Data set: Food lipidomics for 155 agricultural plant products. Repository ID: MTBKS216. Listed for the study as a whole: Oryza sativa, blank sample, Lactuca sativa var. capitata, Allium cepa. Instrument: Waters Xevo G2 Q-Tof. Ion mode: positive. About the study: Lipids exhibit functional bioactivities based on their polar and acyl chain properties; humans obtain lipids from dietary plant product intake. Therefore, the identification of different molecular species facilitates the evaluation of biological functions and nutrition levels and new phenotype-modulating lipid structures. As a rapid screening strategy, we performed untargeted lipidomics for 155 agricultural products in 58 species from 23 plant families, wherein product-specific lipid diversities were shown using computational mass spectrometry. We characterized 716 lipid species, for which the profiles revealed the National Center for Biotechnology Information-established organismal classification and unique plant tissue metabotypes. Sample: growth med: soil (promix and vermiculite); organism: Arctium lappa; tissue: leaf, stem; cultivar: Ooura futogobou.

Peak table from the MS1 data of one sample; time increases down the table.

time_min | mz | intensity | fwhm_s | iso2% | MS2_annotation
5.11 | 553.5071 | 1.7e3 | 6 | - |
5.13 | 575.5022 | 3.9e4 | 7 | 8 |
5.13 | 636.5548 | 1.9e4 | 7 | 17 | C39H70O5 [M+NH4]+
5.13 | 814.6306 | 7.7e3 | 9 | 14 |
5.13 | 565.5642 | 5.0e3 | 5 | - |
5.15 | 885.5520 | 6.0e4 | 6 | 21 |
5.15 | 554.4382 | 2.0e3 | 6 | - |
5.15 | 690.5016 | 1.4e3 | 12 | - |
5.18 | 654.6014 | 1.1e4 | 6 | 11 |
5.18 | 1547.1464 | 3.9e3 | 4 | 77 |
5.22 | 893.5406 | 6.9e5 | 10 | 39 |
5.22 | 1341.3158 | 2.6e3 | 6 | - |
5.25 | 892.5334 | 9.4e4 | 8 | - |
5.25 | 1341.8058 | 1.9e3 | 6 | - |
5.27 | 570.4410 | 7.4e3 | 10 | - |
5.27 | 894.4231 | 6.1e3 | 10 | - |
5.27 | 891.5298 | 3.9e3 | 9 | - |
5.27 | 937.5554 | 2.4e3 | 11 | - |
5.29 | 844.6845 | 3.0e4 | 5 | - | C48H93NO10 [M+H]+
5.29 | 907.5207 | 5.3e3 | 7 | 50 |
5.29 | 937.5262 | 4.5e3 | 6 | 38 |
5.32 | 786.5996 | 4.9e3 | 9 | - |
5.32 | 788.6139 | 3.2e3 | 11 | 11 |
5.32 | 682.6349 | 2.4e3 | 9 | - |
5.32 | 812.6142 | 2.0e3 | 5 | - |
5.34 | 552.4313 | 3.8e4 | 16 | 11 |
5.34 | 814.6307 | 4.1e3 | 12 | - |
5.34 | 852.6472 | 1.8e3 | 7 | - |
5.34 | 887.5560 | 1.8e3 | 8 | - |
5.37 | 567.5235 | 2.3e4 | 6 | 4 | C38H67N2O+
5.37 | 954.5678 | 3.5e3 | 7 | - |
5.37 | 872.5712 | 2.6e3 | 9 | - |
5.37 | 760.5798 | 2.5e3 | 33 | - |
5.37 | 784.5841 | 2.2e3 | 16 | - |
5.39 | 612.5559 | 9.5e3 | 5 | - |
5.39 | 551.5052 | 2.9e3 | 9 | - |
5.42 | 758.5673 | 5.1e3 | 48 | - | PC 34:2, C42H80NO8P [M+H]+
5.42 | 828.6892 | 3.7e3 | 5 | - |
5.43 | 638.6040 | 1.0e4 | 7 | - |
5.43 | 668.6158 | 5.9e3 | 6 | - |
5.43 | 782.5659 | 3.1e3 | 44 | - |
5.45 | 535.4280 | 2.0e4 | 13 | 9 |
5.45 | 749.6218 | 1.3e4 | 5 | - |
5.45 | 784.6581 | 6.2e3 | 7 | - |
5.45 | 867.5364 | 2.6e3 | 7 | - |
5.45 | 873.5364 | 1.9e3 | 10 | 95 |
5.45 | 785.6764 | 1.7e3 | 5 | - |
5.45 | 976.7308 | 1.5e3 | 5 | - |
5.47 | 545.5068 | 8.7e3 | 5 | - |
5.47 | 583.5196 | 3.8e3 | 6 | - |
5.47 | 577.5180 | 3.7e3 | 5 | 24 |
5.47 | 551.4221 | 2.5e3 | 21 | - |
5.47 | 854.6660 | 1.7e3 | 10 | - |
5.48 | 840.6634 | 3.9e3 | 7 | - |
5.48 | 1002.7519 | 3.3e3 | 9 | 28 |
5.48 | 562.4937 | 1.5e3 | 5 | - |
5.48 | 859.6931 | 1.5e3 | 12 | - |
5.53 | 893.5406 | 1.2e5 | 8 | 40 |
5.53 | 800.6148 | 3.5e4 | 8 | 15 | PE 40:2, C45H86NO8P [M+H]+
5.53 | 903.5598 | 2.5e3 | 10 | - |
5.53 | 827.6318 | 2.2e3 | 8 | - |
5.53 | 873.5799 | 1.9e3 | 7 | - |
5.53 | 952.5802 | 1.5e3 | 10 | - |
5.57 | 638.5720 | 1.5e4 | 8 | - | C39H76NO5+
5.57 | 892.5336 | 1.2e4 | 8 | - |
5.60 | 479.4440 | 1.4e4 | 23 | - |
5.62 | 640.6198 | 4.3e3 | 6 | - |
5.62 | 563.5028 | 3.7e3 | 13 | - |
5.62 | 496.4708 | 3.6e3 | 20 | - |
5.62 | 603.5325 | 3.3e3 | 8 | - |
5.66 | 854.6837 | 5.6e4 | 6 | 18 | C53H92NO7+
5.66 | 915.5663 | 2.0e3 | 9 | - |
5.66 | 653.6257 | 1.9e3 | 6 | - |
5.66 | 784.5826 | 1.6e3 | 28 | - |
5.66 | 859.6397 | 1.6e3 | 7 | - |
5.68 | 682.6313 | 6.4e4 | 6 | 11 | C42H83NO5 [M+H]+
5.68 | 868.6706 | 2.3e3 | 15 | - |
5.68 | 1053.7691 | 1.9e3 | 6 | - |
5.70 | 978.7438 | 2.9e3 | 6 | - |
5.73 | 817.6510 | 1.8e3 | 9 | - |
5.75 | 872.7154 | 1.5e4 | 6 | 16 | C50H97NO10 [M+H]+
5.75 | 780.5522 | 1.7e3 | 38 | - |
5.77 | 826.6312 | 5.9e3 | 9 | 18 |
5.77 | 888.5663 | 2.7e3 | 5 | - |
5.77 | 1047.7797 | 1.4e3 | 7 | - |
5.80 | 842.6673 | 1.6e4 | 13 | 13 | PC 40:2, C48H92NO8P [M+H]+
5.80 | 869.5537 | 1.5e4 | 7 | - |
5.80 | 814.6276 | 7.8e3 | 7 | - |
5.81 | 903.5590 | 1.6e3 | 6 | - |
5.83 | 1052.7736 | 7.1e3 | 8 | 25 |
5.83 | 887.5659 | 3.7e3 | 9 | - |
5.85 | 684.6493 | 9.2e3 | 7 | - |
5.85 | 654.6295 | 2.9e3 | 6 | - |
5.85 | 802.6307 | 1.6e3 | 9 | - |
5.87 | 595.5544 | 2.3e4 | 5 | 9 | C40H71N2O+
5.87 | 830.6823 | 8.7e3 | 6 | 15 |
5.88 | 517.2956 | 2.7e3 | 5 | - |
5.92 | 798.6369 | 9.0e3 | 6 | 18 |
5.92 | 868.6826 | 3.4e3 | 6 | - |
5.92 | 1046.7765 | 1.7e3 | 11 | - |
5.94 | 666.6367 | 3.2e4 | 6 | 12 |
5.94 | 696.6478 | 7.9e3 | 5 | - |
5.94 | 535.5067 | 2.6e3 | 15 | - |
5.96 | 856.6992 | 1.2e5 | 9 | 19 | *OCC1OC(OC2CCC3(C)C(=CCC4C3CCC3(C)C(C(C)CCC(CC)C(C)C)CCC43)C2)C(O)C(O)C1O with * = one 18:2 acyl chain, C53H90O7 [M+NH4]+
5.96 | 621.5742 | 2.4e3 | 9 | - |
5.96 | 425.2887 | 1.7e3 | 6 | - |
6.00 | 747.6088 | 1.0e4 | 16 | - |
6.00 | 782.6421 | 1.0e4 | 10 | - |
6.00 | 589.5157 | 6.0e3 | 7 | - |
6.00 | 818.6887 | 4.5e3 | 7 | - |
6.00 | 606.5443 | 2.4e3 | 7 | - |
6.00 | 824.6876 | 2.0e3 | 10 | - |
6.04 | 828.6453 | 5.7e4 | 7 | 25 | PE 42:2, C47H90NO8P [M+H]+
6.04 | 519.4757 | 2.3e4 | 7 | - |
6.04 | 765.6163 | 3.3e3 | 7 | - |
6.07 | 871.9480 | 2.4e3 | 7 | - |
6.10 | 871.5701 | 1.0e6 | 11 | 18 |
6.10 | 872.6561 | 8.8e3 | 9 | - |
6.10 | 872.4165 | 3.2e3 | 11 | - |
6.10 | 1030.7903 | 2.6e3 | 7 | - |
6.10 | 669.6557 | 2.3e3 | 7 | - |
6.10 | 1055.7922 | 2.1e3 | 12 | - |
6.13 | 856.6819 | 2.1e3 | 12 | - |
6.13 | 593.2716 | 1.5e3 | 9 | - |
6.15 | 569.4330 | 7.7e3 | 11 | - |
6.15 | 568.4264 | 4.1e3 | 11 | - |
6.15 | 591.5316 | 4.0e3 | 13 | - |
6.15 | 1022.7845 | 2.4e3 | 7 | - |
6.18 | 832.7000 | 6.6e4 | 7 | 17 | Sitoindoside I, C51H90O7 [M+NH4]+
6.18 | 710.6635 | 2.1e4 | 7 | - |
6.18 | 507.4765 | 2.0e4 | 23 | 8 |
6.18 | 397.3816 | 8.3e3 | 7 | - |
6.18 | 524.5037 | 7.2e3 | 23 | - |
6.18 | 783.6446 | 5.2e3 | 9 | - |
6.18 | 401.2894 | 2.7e3 | 11 | - |
6.18 | 1050.8165 | 1.6e3 | 9 | - |
6.22 | 1048.8023 | 7.3e3 | 9 | - |
6.22 | 900.7510 | 6.3e3 | 7 | - |
6.22 | 690.5056 | 1.6e3 | 32 | - |
6.25 | 870.6970 | 8.8e3 | 17 | - |
6.28 | 858.7189 | 2.6e4 | 7 | - |
6.28 | 843.6724 | 2.3e3 | 9 | 11 |
6.31 | 533.4920 | 2.7e3 | 10 | - |
6.33 | 1030.7933 | 2.3e3 | 9 | - |
6.37 | 712.6789 | 2.4e3 | 6 | - |
6.37 | 648.6080 | 1.9e3 | 5 | - |
6.39 | 623.5880 | 1.7e4 | 5 | 11 |
6.41 | 1024.8072 | 1.6e4 | 6 | 20 | C59H110NO12+
6.41 | 695.6758 | 2.9e3 | 6 | - |
6.44 | 553.4398 | 3.3e4 | 18 | 8 |
6.44 | 552.4325 | 1.1e4 | 19 | - |
6.49 | 1050.8126 | 4.9e3 | 7 | - |
6.52 | 782.6442 | 3.4e3 | 12 | - |
6.53 | 856.6805 | 1.9e3 | 9 | - |
6.53 | 694.6482 | 1.8e3 | 8 | - |
6.56 | 547.5072 | 4.6e4 | 6 | 11 |
6.56 | 1095.0155 | 1.8e3 | 5 | - |
6.56 | 634.5787 | 1.5e3 | 7 | - |
6.57 | 606.5731 | 3.4e3 | 6 | - |
6.57 | 605.5618 | 2.4e3 | 7 | - |
6.57 | 758.5605 | 1.5e3 | 12 | - |
6.59 | 517.4981 | 2.0e3 | 5 | - |
6.63 | 870.6869 | 1.6e3 | 9 | - |
6.64 | 860.7353 | 3.5e3 | 6 | 27 |
6.68 | 553.5372 | 2.5e3 | 16 | - |
6.68 | 1462.9749 | 2.0e3 | 15 | - |
6.69 | 738.6990 | 1.6e3 | 6 | - |
6.69 | 537.5150 | 1.5e3 | 16 | - |
6.70 | 535.5068 | 2.3e4 | 18 | - |
6.70 | 537.5197 | 1.5e3 | 13 | - |
6.72 | 552.5337 | 7.0e3 | 18 | - |
6.74 | 536.5106 | 8.2e3 | 17 | - |
6.81 | 749.6182 | 2.1e3 | 7 | - |
6.81 | 1052.8266 | 1.8e3 | 6 | - |
6.83 | 561.5221 | 2.7e3 | 8 | - |
6.86 | 758.5681 | 1.8e3 | 14 | - |
6.86 | 1034.8241 | 1.5e3 | 5 | - |
6.88 | 1465.9868 | 2.3e3 | 13 | - |
6.88 | 714.5089 | 1.5e3 | 12 | - |
6.89 | 864.6275 | 1.2e4 | 5 | 24 |
6.91 | 1464.9863 | 2.7e3 | 14 | - |
6.93 | 409.3762 | 2.1e3 | 1 | - |
6.93 | 1466.0079 | 1.9e3 | 4 | - |
6.96 | 580.4643 | 1.9e3 | 6 | - |
6.97 | 409.3814 | 3.5e3 | 5 | 5 |
6.97 | 519.5105 | 2.1e3 | 4 | - |
6.97 | 912.7620 | 1.4e3 | 4 | - |
6.99 | 536.5024 | 2.0e3 | 2 | - |
7.00 | 723.6671 | 1.7e3 | 4 | - |
7.02 | 758.5642 | 1.6e3 | 7 | - |
7.02 | 493.4981 | 1.5e3 | 6 | - |
7.02 | 856.5159 | 2.1e3 | 2 | - |
7.04 | 766.6496 | 1.2e4 | 5 | - |
7.04 | 858.5196 | 1.9e3 | 4 | - |
7.05 | 855.5233 | 4.7e3 | 5 | 79 |
7.05 | 748.6220 | 2.5e3 | 5 | - |
7.05 | 749.6209 | 2.2e3 | 5 | - |
7.05 | 1465.0059 | 1.9e3 | 9 | - |
7.06 | 575.5388 | 4.5e3 | 4 | - |
7.07 | 1010.8268 | 2.5e3 | 5 | 30 |
